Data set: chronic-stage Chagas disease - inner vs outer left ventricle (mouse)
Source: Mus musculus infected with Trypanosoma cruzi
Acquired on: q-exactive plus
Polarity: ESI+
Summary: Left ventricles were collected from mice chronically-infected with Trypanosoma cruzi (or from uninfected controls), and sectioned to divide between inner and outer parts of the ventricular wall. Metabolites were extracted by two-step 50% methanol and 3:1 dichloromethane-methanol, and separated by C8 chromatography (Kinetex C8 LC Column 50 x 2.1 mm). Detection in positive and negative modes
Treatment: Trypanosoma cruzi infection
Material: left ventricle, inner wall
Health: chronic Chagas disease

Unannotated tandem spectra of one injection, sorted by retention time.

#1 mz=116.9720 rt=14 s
data = [(71.0690, 100), (70.0657, 32), (72.9381, 5), (88.9529, 4), (72.0813, 4), (52.0558, 2)]

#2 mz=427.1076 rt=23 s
data = [(159.0276, 100), (291.0692, 50), (154.9689, 8), (212.9718, 6), (280.9607, 5), (306.9742, 4), (244.9091, 4), (307.0435, 3), (132.9581, 3)]

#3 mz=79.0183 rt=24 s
data = [(56.9655, 100), (67.5105, 16), (53.0393, 14), (79.0216, 8), (58.5052, 7), (63.9985, 7), (76.5155, 6), (77.0390, 2)]

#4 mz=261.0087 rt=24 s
data = [(145.0344, 100), (117.0397, 80), (261.0085, 59), (189.0242, 52), (119.0190, 40), (171.0136, 38), (105.0035, 38), (199.0086, 32), (86.9931, 28), (135.0502, 24), (217.0189, 21), (103.0242, 19), (143.0188, 18), (163.0449, 16)]

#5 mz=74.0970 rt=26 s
data = [(74.0969, 100), (56.0502, 20), (71.0296, 17), (71.5301, 9), (72.0283, 7), (57.0341, 7), (62.0245, 1), (57.0453, 1), (57.0706, 1)]

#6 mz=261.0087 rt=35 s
data = [(145.0345, 100), (117.0398, 74), (261.0084, 57), (189.0242, 51), (119.0191, 36), (171.0136, 33), (105.0035, 31), (199.0084, 28), (86.9931, 24), (135.0502, 22), (217.0190, 21), (103.0243, 18), (163.0451, 16), (143.0188, 15)]

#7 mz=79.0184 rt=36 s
data = [(56.9655, 100), (67.5105, 15), (76.5157, 8), (58.5053, 7), (53.0394, 5), (79.0223, 3), (79.0183, 3), (63.9984, 2)]

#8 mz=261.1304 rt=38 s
data = [(261.1307, 100), (145.0345, 33), (117.0398, 27), (189.0243, 19), (119.0190, 14), (105.0036, 14), (171.0138, 12), (199.0086, 11), (86.9931, 10), (135.0502, 9), (217.0189, 7), (103.0243, 6), (173.0295, 6), (143.0190, 5)]

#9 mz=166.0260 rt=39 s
data = [(121.0843, 100), (84.9601, 31), (120.0809, 13), (104.0578, 8), (102.9705, 5), (132.0525, 3), (79.0547, 2)]

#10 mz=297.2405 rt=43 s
data = [(297.2388, 100), (279.2313, 20), (95.0859, 20), (69.0704, 20), (232.9217, 13), (57.0706, 11), (81.0702, 11), (55.0549, 11), (67.0548, 8), (194.9435, 7), (107.0859, 7), (109.1015, 6), (83.0859, 6), (89.0602, 6)]

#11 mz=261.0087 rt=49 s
data = [(145.0345, 100), (117.0397, 74), (261.0082, 63), (189.0242, 50), (119.0190, 43), (171.0136, 34), (105.0035, 34), (86.9931, 30), (199.0083, 26), (135.0504, 20), (217.0189, 17), (143.0190, 16), (103.0243, 16), (173.0291, 15)]

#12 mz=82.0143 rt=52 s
data = [(71.0296, 100), (80.0348, 14), (62.0244, 10), (56.9655, 4), (82.0142, 3)]

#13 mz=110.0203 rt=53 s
data = [(105.0035, 100), (100.0246, 60), (86.9931, 51), (68.9827, 19), (87.0043, 14), (82.0142, 11)]

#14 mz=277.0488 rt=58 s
data = [(249.0272, 100), (272.0431, 77), (254.0325, 68), (231.0166, 41), (185.0658, 9), (167.0551, 8), (259.1147, 7), (91.0546, 5), (107.0493, 4), (213.0054, 3), (236.0207, 3), (183.0501, 2), (165.0393, 2)]

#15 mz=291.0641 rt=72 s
data = [(286.0585, 100), (263.0427, 93), (268.0480, 85), (121.0648, 35), (245.0321, 34), (105.0700, 22), (197.0656, 20), (179.0550, 19), (123.0263, 5), (227.0210, 5), (159.0276, 5), (250.0364, 4), (181.0708, 4), (243.0165, 4)]

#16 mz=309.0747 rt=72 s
data = [(286.0585, 100), (268.0481, 80), (263.0427, 77), (245.0322, 28), (285.9832, 28), (121.0648, 21), (105.0701, 17), (262.9665, 13), (179.0551, 12), (281.0169, 11), (197.0656, 11), (304.0689, 7), (291.0636, 6), (227.0211, 5)]

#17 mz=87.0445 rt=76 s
data = [(87.0444, 100), (69.0341, 11), (59.0497, 8), (70.0658, 2), (68.9827, 1)]

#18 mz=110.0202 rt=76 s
data = [(105.0035, 100), (100.0246, 62), (86.9931, 50), (68.9827, 19), (87.0043, 17), (82.0142, 11), (82.0657, 5), (77.9993, 3), (92.0496, 2), (96.0095, 2)]

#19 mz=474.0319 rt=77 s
data = [(451.0161, 100), (469.0268, 29), (433.0033, 18), (105.0700, 4), (345.1318, 3)]

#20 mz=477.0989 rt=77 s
data = [(263.0427, 100), (245.0321, 32), (431.0665, 28), (105.0700, 11), (286.0583, 10), (121.0648, 7), (268.0485, 7), (333.1007, 6), (179.0547, 5), (197.0665, 4), (79.0547, 3), (454.0162, 3), (291.0739, 3), (227.0223, 2)]

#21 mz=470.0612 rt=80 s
data = [(279.0201, 100), (261.0097, 52), (349.0772, 34), (105.0702, 11), (367.0876, 10), (447.0491, 10), (349.0367, 8), (297.0310, 7), (347.0392, 7), (197.0484, 6), (56.9655, 6), (429.0360, 5), (242.9990, 4), (280.0233, 4)]

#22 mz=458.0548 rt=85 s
data = [(435.0381, 100), (453.0490, 30), (125.0421, 8), (265.0402, 7), (153.0368, 7), (417.0240, 4), (267.0373, 4), (247.0297, 3), (105.0700, 3), (91.0545, 3)]

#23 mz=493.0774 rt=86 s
data = [(279.0202, 100), (261.0099, 54), (349.0772, 40), (447.0464, 15), (469.9924, 10), (367.0884, 10), (105.0704, 9), (186.0258, 8), (187.0096, 8), (156.9749, 7), (283.9925, 6), (56.9656, 4), (429.0353, 4), (197.0487, 4)]

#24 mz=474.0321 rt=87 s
data = [(451.0162, 100), (469.0264, 28), (433.0051, 17), (105.0700, 4), (283.0129, 3)]

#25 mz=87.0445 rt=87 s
data = [(87.0444, 100), (69.0339, 10), (59.0498, 9), (70.0659, 2), (70.0736, 1)]

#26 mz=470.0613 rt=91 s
data = [(279.0203, 100), (261.0098, 49), (349.0771, 30), (367.0873, 9), (105.0702, 8), (447.0482, 7), (349.0368, 6), (56.9655, 5), (197.0491, 5), (429.0334, 5), (297.0310, 5), (347.0386, 4), (280.0236, 3), (224.9894, 3)]

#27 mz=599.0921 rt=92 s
data = [(263.0428, 100), (245.0322, 38), (431.0670, 29), (214.2527, 14), (105.0702, 9), (121.0648, 7), (333.1001, 6), (279.0202, 5), (413.0551, 4), (227.0211, 3), (264.0432, 3), (197.0650, 3), (261.0087, 3), (179.0549, 2)]

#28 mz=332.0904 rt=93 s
data = [(286.0584, 100), (268.0482, 87), (263.0426, 75), (332.0945, 66), (123.9643, 60), (314.0837, 57), (245.0326, 33), (105.0702, 28), (308.9995, 26), (211.0290, 25), (279.0199, 22), (188.0119, 21), (64.9278, 19), (290.9796, 18)]

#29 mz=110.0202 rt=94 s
data = [(105.0035, 100), (100.0247, 56), (86.9931, 47), (68.9827, 19), (87.0043, 14), (82.0143, 12), (82.0657, 8), (92.0499, 4), (83.0610, 3), (67.0548, 3), (68.0582, 3)]

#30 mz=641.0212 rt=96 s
data = [(231.0058, 100), (641.0195, 76), (246.9796, 16), (89.0601, 8), (133.0857, 5), (451.0159, 4)]

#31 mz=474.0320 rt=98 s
data = [(451.0158, 100), (469.0266, 31), (433.0044, 17), (79.0546, 2)]

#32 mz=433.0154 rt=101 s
data = [(265.0399, 100), (246.9794, 66), (247.0292, 34), (263.0425, 26), (105.0701, 25), (264.0448, 11), (245.0330, 11), (121.0646, 9), (415.0506, 8), (335.0972, 7), (276.9824, 7), (283.0129, 6), (317.0128, 6), (200.2364, 6)]

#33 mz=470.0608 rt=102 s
data = [(279.0204, 100), (261.0099, 49), (349.0774, 29), (447.0487, 10), (367.0874, 10), (105.0702, 7), (429.0351, 6), (197.0485, 6), (297.0304, 5), (280.0241, 5), (56.9655, 5), (242.9990, 4), (349.0375, 4), (347.0378, 3)]

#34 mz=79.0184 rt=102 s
data = [(56.9655, 100), (67.5104, 15), (76.5157, 9), (53.0393, 6), (58.5053, 6), (63.9983, 5), (79.0218, 4), (79.0182, 4)]

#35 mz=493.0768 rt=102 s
data = [(279.0204, 100), (261.0096, 49), (349.0768, 36), (447.0432, 14), (367.0865, 11), (469.9876, 9), (297.0316, 6), (429.0326, 6), (186.0255, 4), (197.0481, 3), (187.0092, 3), (56.9656, 3), (215.0585, 3), (331.0681, 2)]

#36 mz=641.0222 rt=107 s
data = [(231.0057, 100), (641.0203, 81), (246.9797, 15), (89.0601, 6), (451.0154, 4), (133.0856, 3)]

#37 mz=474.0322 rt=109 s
data = [(451.0161, 100), (469.0265, 24), (433.0049, 17), (474.0306, 2)]

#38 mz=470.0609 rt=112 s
data = [(279.0201, 100), (261.0097, 52), (349.0772, 33), (447.0460, 12), (367.0873, 8), (429.0347, 7), (297.0305, 7), (197.0478, 5), (105.0701, 5), (280.0236, 4), (56.9655, 4), (242.9984, 4), (302.0366, 3), (349.0384, 3)]

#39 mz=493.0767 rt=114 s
data = [(279.0200, 100), (261.0098, 57), (349.0771, 33), (447.0440, 14), (367.0868, 12), (469.9875, 7), (297.0307, 6), (186.0252, 4), (187.0094, 4), (224.9895, 4), (429.0349, 4), (331.0662, 2), (105.0700, 2), (197.0485, 2)]

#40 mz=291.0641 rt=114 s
data = [(263.0427, 100), (286.0586, 96), (268.0481, 76), (245.0322, 34), (121.0648, 22), (105.0701, 13), (197.0657, 10), (179.0550, 10), (181.0708, 6), (199.0814, 6), (227.0210, 5), (159.0275, 4), (60.0814, 4), (250.0365, 3)]

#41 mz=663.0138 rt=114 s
data = [(454.9961, 100), (246.9796, 91), (231.0057, 57), (439.0222, 30), (200.2365, 6), (640.0710, 2)]

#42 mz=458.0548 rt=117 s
data = [(435.0378, 100), (453.0493, 36), (153.0367, 12), (248.9763, 8), (125.0419, 6), (265.0409, 6), (70.0406, 6), (267.0400, 5), (249.9811, 5), (247.9819, 4), (417.0240, 3), (109.0650, 2)]

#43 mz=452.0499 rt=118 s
data = [(279.0202, 100), (261.0097, 50), (349.0772, 35), (367.0876, 11), (297.0308, 7), (197.0483, 7), (56.9655, 6), (447.0447, 5), (242.9981, 4), (224.9872, 4), (215.0587, 4), (331.0656, 3), (429.0343, 2)]

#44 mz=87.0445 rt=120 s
data = [(87.0444, 100), (59.0498, 15), (69.0340, 8), (70.0657, 3)]

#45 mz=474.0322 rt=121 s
data = [(451.0160, 100), (469.0268, 25), (433.0047, 16), (474.0356, 4), (69.9037, 2), (287.9486, 2), (105.0702, 2)]

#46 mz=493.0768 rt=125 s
data = [(279.0203, 100), (261.0097, 49), (349.0771, 31), (447.0446, 15), (367.0880, 10), (429.0339, 7), (297.0307, 7), (197.0486, 4), (242.9991, 4), (56.9654, 4), (224.9878, 4), (302.0362, 4), (215.0582, 3), (469.9891, 2)]

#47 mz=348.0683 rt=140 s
data = [(279.0203, 100), (261.0097, 66), (284.0257, 29), (302.0362, 29), (242.9983, 6), (297.0306, 6), (197.0483, 6), (56.9655, 5), (224.9875, 3), (179.0377, 3), (266.0141, 2), (307.0409, 2)]

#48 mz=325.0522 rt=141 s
data = [(279.0201, 100), (261.0097, 62), (302.0361, 31), (284.0254, 21), (297.0297, 13), (301.9977, 10), (181.0156, 9), (320.0462, 7), (197.0487, 6), (242.9988, 6), (56.9655, 6), (105.0700, 4), (224.9876, 3), (179.0377, 3)]

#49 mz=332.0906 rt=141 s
data = [(286.0586, 100), (263.0427, 87), (268.0481, 86), (245.0321, 32), (291.0640, 16), (121.0648, 16), (105.0701, 11), (309.0748, 10), (179.0549, 8), (197.0656, 7), (181.0707, 6), (227.0208, 5), (250.0359, 5), (199.0809, 4)]

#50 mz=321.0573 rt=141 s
data = [(293.0358, 100), (275.0253, 43), (316.0517, 14), (298.0413, 11), (311.0463, 7), (278.0124, 5), (260.0019, 5), (239.0027, 3), (257.0140, 3), (298.0032, 3), (211.0638, 3)]

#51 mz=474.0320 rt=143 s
data = [(451.0157, 100), (469.0262, 27), (433.0041, 20), (474.0320, 16), (89.0587, 10), (133.0858, 5), (184.0730, 3), (104.1057, 3), (405.1583, 3), (87.0431, 2), (387.1509, 2), (86.0955, 2)]

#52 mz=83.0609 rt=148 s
data = [(55.0549, 100), (83.0608, 82), (56.0501, 3), (53.0392, 2)]

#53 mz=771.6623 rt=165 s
data = [(230.2473, 100), (58.0658, 31), (459.4876, 11), (62.0607, 4), (212.2369, 2)]

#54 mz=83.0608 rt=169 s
data = [(55.0549, 100), (70.0069, 40), (83.0607, 32), (53.0393, 5), (64.0473, 5)]

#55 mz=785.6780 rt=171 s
data = [(230.2473, 100), (58.0658, 32), (459.4875, 11), (62.0607, 4), (212.2368, 3)]

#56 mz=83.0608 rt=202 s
data = [(83.0608, 100), (55.0550, 76), (56.0502, 25), (77.9751, 7)]

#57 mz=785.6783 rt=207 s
data = [(230.2473, 100), (58.0658, 34), (459.4876, 12), (184.0731, 10), (62.0607, 4), (86.0968, 3), (212.2368, 3), (124.9998, 2)]

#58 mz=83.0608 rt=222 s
data = [(56.0502, 100), (83.0608, 70), (55.0549, 14)]

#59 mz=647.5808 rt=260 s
data = [(89.0601, 100), (133.0859, 56), (283.1744, 52), (177.1119, 19), (239.1483, 5), (195.1226, 5), (130.0864, 4), (67.0548, 3), (57.0705, 3), (71.0860, 3), (81.0704, 2), (184.0733, 2), (91.0547, 2), (87.0444, 2)]

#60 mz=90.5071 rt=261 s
data = [(72.0813, 100), (65.0390, 11), (72.0448, 8)]
